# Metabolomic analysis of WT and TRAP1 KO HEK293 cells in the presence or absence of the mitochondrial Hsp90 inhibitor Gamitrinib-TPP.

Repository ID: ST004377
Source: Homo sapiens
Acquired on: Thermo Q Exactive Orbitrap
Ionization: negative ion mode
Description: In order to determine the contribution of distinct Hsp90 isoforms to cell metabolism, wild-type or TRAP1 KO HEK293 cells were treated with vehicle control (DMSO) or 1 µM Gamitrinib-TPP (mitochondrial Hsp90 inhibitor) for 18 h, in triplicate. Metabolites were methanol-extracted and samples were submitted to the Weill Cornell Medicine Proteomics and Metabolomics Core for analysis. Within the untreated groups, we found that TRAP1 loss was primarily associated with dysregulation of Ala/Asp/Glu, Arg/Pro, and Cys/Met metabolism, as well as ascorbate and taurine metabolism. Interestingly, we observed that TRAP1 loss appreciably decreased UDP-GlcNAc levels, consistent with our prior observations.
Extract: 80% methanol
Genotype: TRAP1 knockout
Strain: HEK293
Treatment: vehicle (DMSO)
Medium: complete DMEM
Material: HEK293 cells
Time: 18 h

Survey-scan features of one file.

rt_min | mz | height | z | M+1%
11.17 | 233.924 | 5.8e4 | - | -
11.17 | 366.886 | 4.9e4 | - | -
11.17 | 238.093 | 4.5e4 | - | -
11.17 | 221.950 | 3.4e4 | - | -
11.17 | 155.035 | 3.4e4 | - | -
11.17 | 139.040 | 3.3e4 | - | -
11.20 | 194.906 | 2.8e5 | - | -
11.20 | 235.954 | 2.7e5 | - | -
11.20 | 163.991 | 2.4e5 | - | -
11.20 | 287.912 | 2.1e5 | - | -
11.20 | 364.889 | 1.4e5 | - | -
11.20 | 268.902 | 1.2e5 | - | -
11.20 | 289.908 | 9.5e4 | - | -
11.20 | 355.978 | 7.6e4 | - | -
11.20 | 208.945 | 6.9e4 | - | -
11.20 | 310.902 | 6.1e4 | - | -
11.20 | 313.931 | 5.5e4 | - | -
11.20 | 270.899 | 4.4e4 | - | -
11.20 | 155.009 | 3.4e4 | - | -
11.20 | 212.062 | 2.7e4 | - | -
11.22 | 159.066 | 1.9e5 | - | -
11.22 | 294.036 | 9.4e4 | - | -
11.22 | 182.013 | 5.2e4 | - | -
11.22 | 378.089 | 5.1e4 | - | -
11.22 | 336.899 | 3.7e4 | - | -
11.22 | 89.027 | 2.9e4 | - | -
11.22 | 363.102 | 2.5e4 | - | -
11.24 | 243.028 | 1.6e5 | - | -
11.24 | 268.042 | 4.3e4 | - | -
11.24 | 296.033 | 4.2e4 | - | -
11.24 | 189.013 | 3.9e4 | - | -
11.24 | 254.961 | 3.8e4 | - | -
11.24 | 111.045 | 2.4e4 | - | -
11.26 | 186.038 | 2.9e5 | - | -
11.26 | 131.083 | 1.7e5 | - | -
11.26 | 173.957 | 1.5e5 | - | -
11.26 | 386.017 | 1.1e5 | - | -
11.26 | 192.088 | 8.6e4 | - | -
11.26 | 210.065 | 7.3e4 | - | -
11.26 | 116.929 | 5.3e4 | - | -
11.26 | 272.883 | 5.1e4 | - | -
11.26 | 291.028 | 3.8e4 | - | -
11.26 | 111.031 | 3.6e4 | - | -
11.26 | 104.032 | 3.3e4 | - | -
11.26 | 444.031 | 3.1e4 | - | -
11.26 | 227.065 | 2.4e4 | - | -
11.28 | 410.043 | 1.6e5 | - | -
11.28 | 278.999 | 9.6e4 | - | -
11.28 | 279.997 | 8.1e4 | - | -
11.28 | 377.002 | 8.1e4 | - | -
11.28 | 223.020 | 8.0e4 | - | -
11.28 | 249.055 | 7.2e4 | - | -
11.28 | 106.041 | 6.3e4 | - | -
11.28 | 269.942 | 5.6e4 | - | -
11.28 | 284.099 | 5.5e4 | - | -
11.28 | 181.010 | 4.8e4 | - | -
11.28 | 388.014 | 4.7e4 | - | -
11.28 | 197.056 | 4.4e4 | - | -
11.28 | 141.011 | 4.1e4 | - | -
11.28 | 216.013 | 4.0e4 | - | -
11.28 | 233.978 | 3.2e4 | - | -
11.28 | 221.067 | 3.1e4 | - | -
11.28 | 292.016 | 2.9e4 | - | -
11.28 | 100.986 | 2.7e4 | - | -
11.28 | 90.011 | 2.6e4 | - | -
11.28 | 473.162 | 2.5e4 | - | -
11.30 | 664.124 | 2.5e5 | 1 | 20
11.30 | 95.976 | 8.8e4 | - | -
11.30 | 350.040 | 7.9e4 | - | -
11.30 | 299.038 | 7.5e4 | - | -
11.30 | 657.130 | 7.0e4 | - | -
11.30 | 395.012 | 5.1e4 | - | -
11.30 | 152.047 | 2.7e4 | - | -
11.30 | 119.039 | 2.7e4 | - | -
11.30 | 309.109 | 2.7e4 | - | -
11.30 | 222.098 | 2.5e4 | - | -
11.30 | 219.175 | 2.5e4 | - | -
11.30 | 249.098 | 2.4e4 | - | -
11.32 | 346.056 | 2.3e5 | 1 | 12
11.32 | 76.521 | 1.7e5 | - | -
11.32 | 135.045 | 1.2e5 | - | -
11.32 | 344.032 | 1.1e5 | - | -
11.32 | 410.062 | 6.4e4 | - | -
11.32 | 300.039 | 4.8e4 | - | -
11.32 | 91.030 | 4.1e4 | - | -
11.32 | 200.023 | 3.4e4 | - | -
11.32 | 155.021 | 2.9e4 | - | -
11.34 | 287.101 | 1.1e5 | - | -
11.34 | 299.074 | 6.8e4 | - | -
11.34 | 142.026 | 5.1e4 | - | -
11.34 | 533.106 | 5.0e4 | - | -
11.34 | 220.887 | 4.1e4 | - | -
11.34 | 169.026 | 4.1e4 | - | -
11.34 | 298.028 | 4.0e4 | - | -
11.34 | 174.992 | 3.9e4 | - | -
11.34 | 140.047 | 3.9e4 | - | -
11.34 | 233.155 | 3.5e4 | - | -
11.34 | 426.035 | 3.5e4 | - | -
11.34 | 165.030 | 3.5e4 | - | -
11.34 | 205.035 | 3.3e4 | - | -
11.34 | 215.056 | 3.2e4 | - | -
11.34 | 93.029 | 3.2e4 | - | -
11.34 | 156.013 | 2.9e4 | - | -
11.36 | 154.028 | 2.0e5 | - | -
11.36 | 635.148 | 1.6e5 | 1 | 34
11.36 | 299.025 | 1.4e5 | - | -
11.36 | 187.061 | 1.1e5 | - | -
11.36 | 241.012 | 9.1e4 | - | -
11.36 | 82.041 | 5.4e4 | - | -
11.36 | 840.208 | 4.3e4 | - | -
11.36 | 248.973 | 3.9e4 | - | -
11.36 | 122.033 | 2.8e4 | - | -
11.36 | 167.046 | 2.6e4 | - | -
11.38 | 78.959 | 2.5e5 | - | -
11.38 | 511.125 | 2.5e5 | 1 | 20
11.38 | 818.222 | 9.8e4 | - | -
11.38 | 87.045 | 8.4e4 | - | -
11.38 | 171.020 | 8.3e4 | - | -
11.38 | 254.078 | 6.0e4 | - | -
11.38 | 89.027 | 5.9e4 | - | -
11.38 | 302.045 | 5.9e4 | - | -
11.38 | 280.036 | 5.6e4 | - | -
11.38 | 184.062 | 5.5e4 | - | -
11.38 | 403.059 | 4.3e4 | - | -
11.38 | 273.093 | 4.0e4 | - | -
11.38 | 378.098 | 3.9e4 | - | -
11.38 | 169.087 | 3.8e4 | - | -
11.38 | 168.067 | 3.3e4 | - | -
11.38 | 129.970 | 3.2e4 | - | -
11.40 | 324.083 | 2.2e5 | 1 | 8
11.40 | 338.066 | 1.8e5 | - | -
11.40 | 694.200 | 1.2e5 | - | -
11.40 | 229.067 | 9.5e4 | - | -
11.40 | 320.056 | 9.2e4 | - | -
11.40 | 877.274 | 5.9e4 | - | -
11.40 | 337.083 | 5.2e4 | - | -
11.40 | 177.034 | 3.3e4 | - | -
11.42 | 796.241 | 2.7e5 | 1 | 28
11.42 | 76.521 | 2.5e5 | - | -
11.42 | 283.264 | 1.9e5 | - | -
11.42 | 608.215 | 1.2e5 | - | -
11.42 | 341.109 | 8.2e4 | - | -
11.42 | 115.051 | 7.4e4 | - | -
11.42 | 150.002 | 7.2e4 | - | -
11.42 | 171.103 | 6.9e4 | - | -
11.42 | 507.149 | 6.8e4 | - | -
11.42 | 141.023 | 4.0e4 | - | -
11.42 | 155.010 | 3.8e4 | - | -
11.44 | 122.985 | 1.9e5 | - | -
11.44 | 672.215 | 1.3e5 | 1 | 32
11.44 | 979.317 | 1.3e5 | 1 | 25
11.44 | 243.077 | 1.1e5 | - | -
11.44 | 855.292 | 1.1e5 | - | -
11.44 | 147.020 | 9.8e4 | - | -
11.44 | 178.973 | 8.1e4 | - | -
11.44 | 151.040 | 6.0e4 | - | -
11.44 | 229.060 | 4.2e4 | - | -
11.44 | 136.051 | 3.6e4 | - | -
11.46 | 306.053 | 2.5e5 | - | -
11.46 | 243.098 | 1.3e5 | - | -
11.46 | 225.065 | 1.1e5 | - | -
11.46 | 129.092 | 8.8e4 | - | -
11.46 | 401.101 | 8.4e4 | - | -
11.46 | 337.094 | 6.2e4 | - | -
11.46 | 306.043 | 5.9e4 | - | -
11.46 | 103.015 | 5.9e4 | - | -
11.46 | 244.059 | 5.0e4 | - | -
11.46 | 331.072 | 5.0e4 | - | -
11.46 | 383.131 | 4.6e4 | - | -
11.46 | 183.006 | 3.7e4 | - | -
11.46 | 330.064 | 3.4e4 | - | -
11.46 | 354.062 | 3.1e4 | - | -
11.48 | 242.985 | 1.7e5 | - | -
11.48 | 401.130 | 1.1e5 | - | -
11.48 | 169.040 | 8.0e4 | - | -
11.48 | 284.268 | 4.3e4 | - | -
11.48 | 117.075 | 3.7e4 | - | -
11.48 | 267.072 | 2.9e4 | - | -
11.50 | 86.025 | 1.7e5 | - | -
11.50 | 307.061 | 1.1e5 | - | -
11.50 | 534.160 | 7.5e4 | - | -
11.50 | 819.275 | 7.1e4 | - | -
11.50 | 101.036 | 6.8e4 | - | -
11.52 | 475.112 | 1.4e5 | - | -
11.52 | 133.014 | 9.2e4 | - | -
11.52 | 257.176 | 6.2e4 | - | -
11.52 | 120.020 | 5.3e4 | - | -
11.52 | 167.997 | 4.9e4 | - | -
11.52 | 93.009 | 4.9e4 | - | -
11.52 | 131.986 | 4.6e4 | - | -
11.52 | 131.091 | 4.3e4 | - | -
11.52 | 158.127 | 4.0e4 | - | -
11.52 | 594.149 | 2.5e4 | - | -
11.54 | 255.233 | 2.3e5 | - | -
11.54 | 658.184 | 1.1e5 | - | -
11.54 | 135.032 | 7.4e4 | - | -
11.54 | 162.020 | 6.8e4 | - | -
11.54 | 100.040 | 6.5e4 | - | -
11.54 | 196.029 | 5.3e4 | - | -
11.54 | 217.072 | 5.3e4 | - | -
11.54 | 128.031 | 4.8e4 | - | -
11.54 | 334.126 | 3.6e4 | - | -
11.56 | 78.959 | 1.8e5 | - | -
11.56 | 351.094 | 1.5e5 | - | -
11.56 | 110.036 | 1.3e5 | - | -
11.56 | 141.092 | 6.8e4 | - | -
11.56 | 145.014 | 6.4e4 | - | -
11.56 | 136.040 | 6.3e4 | - | -
11.56 | 841.261 | 5.7e4 | - | -
11.56 | 185.082 | 5.6e4 | - | -
11.56 | 129.033 | 5.5e4 | - | -
11.56 | 680.168 | 5.0e4 | - | -
11.56 | 118.041 | 5.0e4 | - | -
11.56 | 842.313 | 4.7e4 | - | -
11.56 | 250.093 | 4.5e4 | - | -
11.58 | 593.147 | 1.8e5 | - | -
11.58 | 140.986 | 1.2e5 | - | -
11.58 | 124.004 | 1.2e5 | - | -
11.58 | 152.002 | 7.6e4 | - | -
11.58 | 206.001 | 7.3e4 | - | -
11.58 | 497.093 | 6.8e4 | - | -
11.58 | 695.252 | 6.3e4 | - | -
11.58 | 202.072 | 5.0e4 | - | -
11.60 | 74.025 | 2.0e5 | - | -
11.60 | 470.129 | 7.4e4 | - | -
11.60 | 99.045 | 6.5e4 | - | -
11.60 | 91.030 | 6.0e4 | - | -
11.62 | 659.237 | 2.1e5 | 1 | 27
11.62 | 115.077 | 2.0e5 | - | -
11.62 | 681.222 | 1.3e5 | 1 | 22
11.62 | 193.035 | 1.3e5 | - | -
11.62 | 244.023 | 1.2e5 | - | -
11.62 | 488.162 | 1.1e5 | - | -
11.62 | 164.072 | 6.4e4 | - | -
11.62 | 441.099 | 5.8e4 | - | -
11.64 | 498.147 | 2.4e5 | 1 | 21
11.64 | 476.165 | 2.4e5 | 1 | 25
11.64 | 204.005 | 2.1e5 | - | -
11.64 | 667.187 | 1.3e5 | - | -
11.64 | 638.166 | 1.2e5 | - | -
11.64 | 184.002 | 5.3e4 | - | -
11.64 | 301.080 | 2.4e4 | - | -
11.66 | 331.055 | 1.9e5 | 1 | 11
11.66 | 78.959 | 1.7e5 | - | -
11.66 | 101.061 | 1.2e5 | - | -
11.66 | 364.037 | 7.1e4 | - | -
11.66 | 484.116 | 5.9e4 | - | -
11.66 | 244.982 | 5.8e4 | - | -
11.66 | 431.091 | 5.7e4 | - | -
11.66 | 163.040 | 4.7e4 | - | -
11.66 | 356.103 | 2.9e4 | - | -
11.68 | 124.007 | 2.9e5 | - | -
11.68 | 134.047 | 2.8e5 | - | -
11.68 | 145.998 | 2.6e5 | - | -
11.68 | 146.057 | 2.5e5 | - | -
11.68 | 455.095 | 2.2e5 | 1 | 22
11.68 | 136.991 | 1.9e5 | - | -
11.68 | 122.025 | 1.4e5 | - | -
11.68 | 128.030 | 1.1e5 | - | -
11.68 | 821.241 | 5.6e4 | - | -
11.68 | 652.197 | 5.0e4 | - | -
11.68 | 244.014 | 4.8e4 | - | -
11.68 | 152.035 | 4.6e4 | - | -
11.68 | 145.015 | 4.0e4 | - | -
11.70 | 146.066 | 1.4e5 | - | -
11.70 | 397.988 | 8.1e4 | - | -
11.70 | 477.077 | 7.4e4 | - | -
11.70 | 171.139 | 7.2e4 | - | -
11.70 | 353.037 | 5.3e4 | - | -
11.70 | 179.035 | 4.9e4 | - | -
11.70 | 302.055 | 4.7e4 | - | -
11.70 | 828.279 | 4.3e4 | - | -
11.70 | 183.971 | 4.1e4 | - | -
11.70 | 71.517 | 3.7e4 | - | -
11.72 | 520.128 | 8.8e4 | - | -
11.72 | 128.031 | 8.4e4 | - | -
11.72 | 245.971 | 6.7e4 | - | -
11.72 | 135.031 | 6.3e4 | - | -
11.72 | 232.925 | 5.6e4 | - | -
11.72 | 169.062 | 4.9e4 | - | -
11.72 | 142.026 | 4.8e4 | - | -
11.72 | 506.097 | 4.4e4 | - | -
11.72 | 250.019 | 4.1e4 | - | -
11.72 | 128.072 | 3.8e4 | - | -
11.72 | 162.031 | 3.7e4 | - | -
11.72 | 468.011 | 3.6e4 | - | -
11.74 | 220.028 | 9.9e4 | - | -
11.74 | 245.078 | 8.7e4 | - | -
11.74 | 368.063 | 6.9e4 | - | -
11.74 | 343.995 | 6.4e4 | - | -
11.74 | 272.054 | 5.6e4 | - | -
11.74 | 172.062 | 5.3e4 | - | -
11.74 | 390.034 | 5.1e4 | - | -
11.74 | 144.041 | 3.6e4 | - | -
11.74 | 111.031 | 2.7e4 | - | -
11.75 | 160.062 | 3.2e5 | - | -
11.75 | 165.019 | 1.8e5 | - | -
11.75 | 294.083 | 1.7e5 | - | -
11.75 | 257.078 | 1.5e5 | - | -
11.75 | 229.083 | 1.1e5 | - | -
11.75 | 132.022 | 1.1e5 | - | -
11.75 | 359.045 | 7.9e4 | - | -
11.75 | 279.083 | 5.1e4 | - | -
11.75 | 460.025 | 3.6e4 | - | -
11.75 | 138.988 | 3.4e4 | - | -
11.75 | 363.098 | 3.2e4 | - | -
11.77 | 132.070 | 1.6e5 | - | -
11.77 | 126.020 | 1.4e5 | - | -
11.77 | 135.045 | 1.3e5 | - | -
11.77 | 88.988 | 7.4e4 | - | -
11.77 | 317.039 | 7.2e4 | - | -
11.77 | 484.131 | 5.7e4 | - | -
11.77 | 256.236 | 5.0e4 | - | -
11.77 | 221.067 | 3.5e4 | - | -
11.77 | 140.046 | 3.5e4 | - | -
11.77 | 122.033 | 3.3e4 | - | -
11.77 | 127.999 | 2.8e4 | - | -
11.77 | 185.057 | 2.8e4 | - | -
11.77 | 118.041 | 2.5e4 | - | -
11.80 | 250.031 | 1.4e5 | - | -
11.80 | 267.072 | 1.1e5 | - | -
11.80 | 441.079 | 5.8e4 | - | -
11.80 | 766.120 | 4.7e4 | - | -
11.80 | 284.268 | 4.7e4 | - | -
11.80 | 156.012 | 3.3e4 | - | -
11.80 | 119.031 | 2.7e4 | - | -
11.82 | 275.089 | 2.3e5 | - | -
11.82 | 315.096 | 1.9e5 | - | -
11.82 | 323.047 | 1.5e5 | - | -
11.82 | 140.035 | 1.3e5 | - | -
11.82 | 95.976 | 1.1e5 | - | -
11.82 | 154.087 | 6.8e4 | - | -
11.82 | 141.056 | 6.0e4 | - | -
11.82 | 506.113 | 4.7e4 | - | -
11.82 | 269.941 | 4.0e4 | - | -
11.82 | 329.030 | 3.9e4 | - | -
11.82 | 167.046 | 2.8e4 | - | -
11.82 | 111.045 | 2.6e4 | - | -
11.84 | 382.550 | 3.0e5 | 2 | 29
11.84 | 241.012 | 5.9e4 | - | -
11.84 | 259.057 | 5.6e4 | - | -
11.84 | 345.029 | 5.2e4 | - | -
11.84 | 121.039 | 4.9e4 | - | -
11.84 | 311.169 | 4.6e4 | - | -
11.84 | 201.040 | 4.3e4 | - | -
11.84 | 265.068 | 4.1e4 | - | -
11.84 | 483.077 | 3.4e4 | - | -
11.84 | 129.970 | 3.4e4 | - | -
11.84 | 165.041 | 3.2e4 | - | -
11.86 | 303.024 | 5.1e4 | - | -
11.86 | 419.081 | 4.4e4 | - | -
11.86 | 140.994 | 4.3e4 | - | -
11.86 | 272.883 | 4.3e4 | - | -
11.86 | 127.077 | 3.9e4 | - | -
11.86 | 186.041 | 3.3e4 | - | -
11.86 | 102.031 | 2.9e4 | - | -
11.86 | 217.008 | 2.8e4 | - | -
11.88 | 194.906 | 2.5e5 | - | -
11.88 | 154.012 | 2.3e5 | - | -
11.88 | 309.032 | 1.3e5 | - | -
11.88 | 266.005 | 8.5e4 | - | -
11.88 | 82.041 | 5.5e4 | - | -
11.88 | 442.068 | 5.1e4 | - | -
11.88 | 307.992 | 4.2e4 | - | -
11.88 | 461.096 | 3.0e4 | - | -
11.88 | 265.148 | 2.8e4 | - | -
11.88 | 150.056 | 2.5e4 | - | -
11.90 | 132.070 | 2.1e5 | - | -
11.90 | 383.973 | 1.6e5 | - | -
11.90 | 188.963 | 1.5e5 | - | -
11.90 | 173.045 | 1.4e5 | - | -
11.90 | 266.940 | 1.1e5 | - | -
11.90 | 71.014 | 1.1e5 | - | -
11.90 | 251.989 | 9.7e4 | - | -
11.90 | 131.992 | 8.6e4 | - | -
11.90 | 331.013 | 7.8e4 | - | -
11.90 | 132.047 | 6.2e4 | - | -
11.90 | 306.995 | 5.9e4 | - | -
11.90 | 203.056 | 5.6e4 | - | -
11.90 | 294.051 | 3.0e4 | - | -
11.90 | 117.031 | 2.4e4 | - | -
11.90 | 156.041 | 2.4e4 | - | -
11.92 | 86.025 | 1.7e5 | - | -
11.92 | 189.989 | 1.3e5 | - | -
11.92 | 312.094 | 8.6e4 | - | -
11.92 | 132.014 | 6.4e4 | - | -
11.92 | 132.045 | 6.3e4 | - | -
11.92 | 216.013 | 5.4e4 | - | -
11.92 | 132.017 | 5.2e4 | - | -
11.92 | 450.173 | 4.5e4 | - | -
11.92 | 438.049 | 3.1e4 | - | -
11.92 | 203.023 | 3.0e4 | - | -
11.92 | 230.007 | 3.0e4 | - | -
11.92 | 133.991 | 2.8e4 | - | -
11.94 | 307.151 | 8.3e4 | - | -
11.94 | 120.020 | 6.3e4 | - | -
11.94 | 145.014 | 5.6e4 | - | -
11.94 | 94.030 | 4.9e4 | - | -
11.94 | 213.017 | 4.5e4 | - | -
11.94 | 390.071 | 4.3e4 | - | -
